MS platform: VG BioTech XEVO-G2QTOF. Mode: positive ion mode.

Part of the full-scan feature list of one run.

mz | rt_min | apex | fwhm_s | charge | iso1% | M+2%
442.266 | 4.23 | 1.8e3 | 3 | - | - | -
563.197 | 4.23 | 6.1e2 | 1 | - | - | -
441.292 | 4.23 | 5.8e2 | 1 | - | - | -
259.080 | 4.23 | 1.0e3 | 2 | - | - | -
609.295 | 4.23 | 1.0e3 | 1 | - | - | -
397.207 | 4.23 | 7.0e2 | 2 | - | - | -
295.102 | 4.24 | 2.0e3 | 3 | - | - | -
163.060 | 4.24 | 9.7e2 | 2 | - | - | -
317.064 | 4.24 | 5.7e2 | 3 | - | - | -
443.269 | 4.24 | 5.4e2 | 2 | - | - | -
97.028 | 4.24 | 6.7e2 | 2 | - | - | -
265.166 | 4.24 | 7.5e2 | 2 | - | - | -
241.073 | 4.24 | 6.3e2 | 1 | - | - | -
625.173 | 4.24 | 8.4e2 | 2 | - | - | -
265.163 | 4.24 | 6.1e2 | 2 | - | - | -
265.092 | 4.24 | 5.6e2 | 1 | - | - | -
145.049 | 4.25 | 1.1e3 | 3 | - | - | -
127.038 | 4.25 | 7.5e2 | 3 | - | - | -
1004.484 | 4.25 | 6.8e2 | 3 | - | - | -
590.277 | 4.25 | 1.7e3 | 3 | 1 | 33 | -
415.234 | 4.25 | 8.8e2 | 2 | - | - | -
1004.507 | 4.25 | 6.1e2 | 2 | - | - | -
603.348 | 4.26 | 5.5e2 | 1 | 1 | 41 | -
450.122 | 4.26 | 1.0e3 | 1 | - | - | -
1006.501 | 4.26 | 1.4e3 | 1 | 1 | 33 | 16
457.284 | 4.26 | 7.1e2 | 3 | - | - | -
441.299 | 4.26 | 7.2e2 | 3 | 1 | 30 | -
654.257 | 4.26 | 7.1e2 | 2 | 1 | 41 | -
449.103 | 4.27 | 6.1e2 | 1 | - | - | -
450.112 | 4.27 | 6.0e2 | 1 | - | - | -
463.323 | 4.27 | 6.3e2 | 2 | - | - | -
654.248 | 4.27 | 6.2e2 | 1 | - | - | -
622.266 | 4.27 | 5.9e2 | 3 | - | - | -
584.234 | 4.28 | 6.4e2 | 1 | - | - | -
590.282 | 4.28 | 1.1e3 | 3 | - | - | -
167.070 | 4.29 | 7.8e2 | 4 | - | - | -
139.075 | 4.29 | 1.3e3 | 3 | - | - | -
185.081 | 4.29 | 1.4e3 | 3 | - | - | -
562.200 | 4.29 | 1.0e3 | 1 | - | - | -
485.254 | 4.29 | 5.4e2 | 3 | - | - | -
209.154 | 4.29 | 1.8e3 | 2 | - | - | -
528.225 | 4.29 | 6.3e2 | 2 | - | - | -
528.216 | 4.30 | 6.1e2 | 2 | - | - | -
254.154 | 4.30 | 1.1e3 | 3 | - | - | -
185.084 | 4.30 | 7.6e2 | 1 | - | - | -
236.143 | 4.30 | 9.9e2 | 2 | - | - | -
371.210 | 4.30 | 5.5e2 | 1 | - | - | -
584.222 | 4.30 | 7.4e2 | 3 | - | - | -
610.302 | 4.31 | 1.7e3 | 3 | 1 | 29 | -
601.338 | 4.31 | 1.4e3 | 2 | - | - | -
457.294 | 4.31 | 1.3e3 | 2 | - | - | -
607.277 | 4.31 | 1.0e3 | 3 | - | - | -
583.322 | 4.31 | 8.1e2 | 2 | - | - | -
421.274 | 4.31 | 1.0e3 | 3 | - | - | -
621.352 | 4.31 | 6.7e2 | 2 | 1 | 49 | -
620.353 | 4.32 | 9.8e2 | 2 | - | - | -
201.164 | 4.32 | 5.7e2 | 6 | - | - | -
602.341 | 4.32 | 7.0e2 | 2 | - | - | -
467.239 | 4.32 | 8.0e2 | 3 | - | - | -
781.400 | 4.32 | 6.1e2 | 2 | 1 | 49 | -
439.283 | 4.32 | 9.3e2 | 3 | 1 | 24 | -
565.215 | 4.32 | 5.7e2 | 2 | 1 | 46 | -
527.213 | 4.33 | 8.1e2 | 2 | - | - | -
608.276 | 4.33 | 7.3e2 | 2 | - | - | -
304.130 | 4.33 | 6.4e2 | 1 | - | - | -
466.188 | 4.33 | 1.0e3 | 2 | - | - | -
304.126 | 4.33 | 9.5e2 | 2 | - | - | -
457.299 | 4.33 | 6.0e2 | 1 | - | - | -
457.145 | 4.33 | 5.8e2 | 1 | - | - | -
127.039 | 4.33 | 5.5e2 | 3 | - | - | -
1019.509 | 4.34 | 6.3e2 | 1 | 1 | 39 | -
298.107 | 4.34 | 1.3e3 | 2 | - | - | -
219.173 | 4.34 | 8.5e2 | 1 | - | - | -
311.235 | 4.34 | 8.1e2 | 1 | - | - | -
422.199 | 4.34 | 7.0e2 | 3 | - | - | -
555.365 | 4.35 | 5.5e2 | 1 | - | - | -
677.392 | 4.35 | 5.7e2 | 2 | - | - | -
393.319 | 4.35 | 5.5e2 | 1 | - | - | -
567.221 | 4.35 | 9.3e2 | 1 | - | - | -
405.192 | 4.35 | 7.5e2 | 2 | - | - | -
659.384 | 4.35 | 7.1e2 | 2 | - | - | -
839.446 | 4.35 | 5.7e2 | 2 | - | - | -
177.055 | 4.36 | 9.3e2 | 4 | - | - | -
470.262 | 4.36 | 7.2e2 | 3 | - | - | -
586.241 | 4.36 | 1.3e3 | 4 | 1 | 36 | -
311.240 | 4.36 | 7.7e2 | 3 | - | - | -
549.218 | 4.36 | 7.3e2 | 2 | - | - | -
151.075 | 4.36 | 6.7e2 | 4 | - | - | -
487.268 | 4.36 | 1.1e3 | 3 | 1 | 46 | -
377.320 | 4.36 | 8.1e2 | 1 | - | - | -
567.228 | 4.36 | 1.1e3 | 2 | - | - | -
586.257 | 4.36 | 6.6e2 | 1 | - | - | -
191.141 | 4.37 | 6.3e2 | 1 | - | - | -
187.097 | 4.37 | 7.3e2 | 3 | - | - | -
287.055 | 4.37 | 1.1e3 | 2 | - | - | -
133.101 | 4.37 | 5.8e2 | 2 | - | - | -
610.300 | 4.37 | 5.6e2 | 0 | - | - | -
527.213 | 4.37 | 8.8e2 | 2 | - | - | -
195.065 | 4.38 | 1.4e3 | 2 | - | - | -
315.143 | 4.38 | 1.2e3 | 2 | - | - | -
331.143 | 4.38 | 5.6e2 | 1 | - | - | -
593.210 | 4.38 | 6.6e2 | 1 | - | - | -
330.134 | 4.38 | 1.9e3 | 3 | - | - | -
219.175 | 4.39 | 1.1e3 | 5 | - | - | -
544.219 | 4.39 | 1.1e3 | 3 | - | - | -
627.306 | 4.39 | 7.1e2 | 2 | - | - | -
487.273 | 4.40 | 6.6e2 | 1 | - | - | -
626.301 | 4.40 | 2.0e3 | 3 | - | - | -
437.256 | 4.40 | 6.2e2 | 1 | - | - | -
158.002 | 4.41 | 7.4e2 | 2 | - | - | -
608.281 | 4.41 | 6.2e2 | 1 | - | - | -
544.213 | 4.41 | 5.4e2 | 1 | - | - | -
201.164 | 4.41 | 8.2e2 | 5 | - | - | -
549.222 | 4.44 | 6.4e2 | 1 | - | - | -
606.274 | 4.44 | 1.1e3 | 1 | - | - | -
209.153 | 4.44 | 1.1e3 | 2 | - | - | -
130.122 | 4.44 | 5.8e2 | 2 | - | - | -
177.054 | 4.45 | 5.6e2 | 3 | - | - | -
191.142 | 4.45 | 5.5e2 | 2 | - | - | -
604.256 | 4.45 | 1.4e3 | 3 | - | - | -
606.271 | 4.46 | 1.2e3 | 2 | 1 | 40 | -
111.019 | 4.46 | 6.9e2 | 4 | - | - | -
549.220 | 4.47 | 8.3e2 | 1 | - | - | -
622.255 | 4.47 | 6.2e2 | 2 | - | - | -
193.158 | 4.48 | 5.5e2 | 1 | - | - | -
583.207 | 4.48 | 5.7e2 | 1 | - | - | -
219.175 | 4.48 | 7.9e2 | 1 | - | - | -
175.148 | 4.49 | 1.1e3 | 2 | - | - | -
711.271 | 4.49 | 1.3e3 | 3 | - | - | -
549.211 | 4.49 | 8.1e2 | 2 | - | - | -
193.159 | 4.49 | 7.0e2 | 2 | - | - | -
608.296 | 4.49 | 8.3e2 | 3 | - | - | -
459.300 | 4.50 | 7.7e2 | 1 | - | - | -
711.290 | 4.50 | 5.5e2 | 1 | - | - | -
583.219 | 4.50 | 1.2e3 | 3 | - | - | -
562.182 | 4.51 | 6.7e2 | 1 | - | - | -
610.297 | 4.51 | 6.7e2 | 1 | - | - | -
1370.190 | 4.51 | 5.9e2 | 2 | - | - | -
1028.407 | 4.52 | 1.7e3 | 3 | - | - | -
1371.866 | 4.52 | 7.8e2 | 2 | - | - | -
111.020 | 4.52 | 6.8e2 | 6 | - | - | -
1028.898 | 4.52 | 9.0e2 | 1 | - | - | -
1371.883 | 4.52 | 7.6e2 | 2 | - | - | -
1371.208 | 4.52 | 1.5e3 | 2 | - | - | -
1371.557 | 4.52 | 1.5e3 | 0 | - | - | -
1028.152 | 4.53 | 1.4e3 | 2 | 1 | 54 | -
1371.539 | 4.53 | 1.2e3 | 3 | - | - | -
739.358 | 4.53 | 8.5e2 | 1 | - | - | -
567.226 | 4.53 | 7.8e2 | 1 | - | - | -
1027.908 | 4.53 | 7.3e2 | 1 | - | - | -
558.284 | 4.53 | 6.0e2 | 2 | - | - | -
1370.540 | 4.53 | 1.4e3 | 3 | 3 | 135 | -
563.193 | 4.53 | 1.1e3 | 3 | - | - | -
1028.164 | 4.53 | 1.1e3 | 1 | 1 | 70 | -
1028.911 | 4.53 | 1.2e3 | 3 | - | - | -
591.280 | 4.53 | 9.3e2 | 3 | - | - | -
1028.657 | 4.54 | 1.4e3 | 2 | - | - | -
610.305 | 4.54 | 7.5e2 | 1 | 1 | 36 | -
563.182 | 4.54 | 5.9e2 | 2 | - | - | -
1014.640 | 4.55 | 8.6e2 | 2 | - | - | -
740.349 | 4.55 | 8.8e2 | 3 | - | - | -
1028.390 | 4.55 | 7.2e2 | 1 | - | - | -
608.276 | 4.55 | 1.1e3 | 2 | - | - | -
551.228 | 4.55 | 1.2e3 | 3 | 1 | 22 | 16
567.221 | 4.55 | 9.1e2 | 1 | - | - | -
1352.215 | 4.55 | 7.8e2 | 1 | - | - | -
738.349 | 4.55 | 6.4e2 | 2 | - | - | -
550.220 | 4.56 | 7.9e2 | 1 | - | - | -
592.201 | 4.56 | 1.1e3 | 2 | - | - | -
1352.499 | 4.56 | 1.2e3 | 1 | - | - | -
1014.407 | 4.56 | 8.0e2 | 1 | - | - | -
469.256 | 4.56 | 5.9e2 | 1 | - | - | -
1352.853 | 4.56 | 1.1e3 | 2 | 1 | 23 | -
593.284 | 4.57 | 7.7e2 | 1 | - | - | -
1352.185 | 4.57 | 1.5e3 | 1 | 1 | 42 | -
1014.389 | 4.57 | 1.1e3 | 3 | 2 | 75 | -
592.212 | 4.57 | 9.6e2 | 2 | - | - | -
583.233 | 4.57 | 7.0e2 | 1 | - | - | -
563.199 | 4.57 | 5.6e2 | 1 | - | - | -
1352.527 | 4.57 | 1.1e3 | 3 | - | - | -
594.301 | 4.57 | 9.1e2 | 2 | - | - | -
426.309 | 4.57 | 6.9e2 | 2 | - | - | -
1014.138 | 4.57 | 9.4e2 | 2 | - | - | -
1014.656 | 4.58 | 6.5e2 | 1 | - | - | -
738.335 | 4.58 | 5.5e2 | 1 | - | - | -
737.328 | 4.58 | 6.3e2 | 0 | - | - | -
583.217 | 4.58 | 1.2e3 | 2 | 1 | 39 | -
623.379 | 4.58 | 8.4e2 | 3 | - | - | -
407.293 | 4.58 | 1.6e3 | 3 | 1 | 28 | -
785.427 | 4.58 | 7.0e2 | 1 | 1 | 29 | -
591.275 | 4.58 | 6.5e2 | 2 | - | - | -
461.325 | 4.58 | 8.4e2 | 3 | - | - | -
627.275 | 4.58 | 6.0e2 | 1 | - | - | -
205.088 | 4.58 | 6.4e2 | 1 | - | - | -
438.194 | 4.59 | 1.2e3 | 3 | - | - | -
219.174 | 4.59 | 6.8e2 | 6 | - | - | -
567.228 | 4.59 | 6.4e2 | 2 | - | - | -
583.225 | 4.59 | 1.0e3 | 1 | 1 | 49 | 22
594.290 | 4.59 | 7.0e2 | 1 | - | - | -
1352.851 | 4.59 | 6.3e2 | 1 | - | - | -
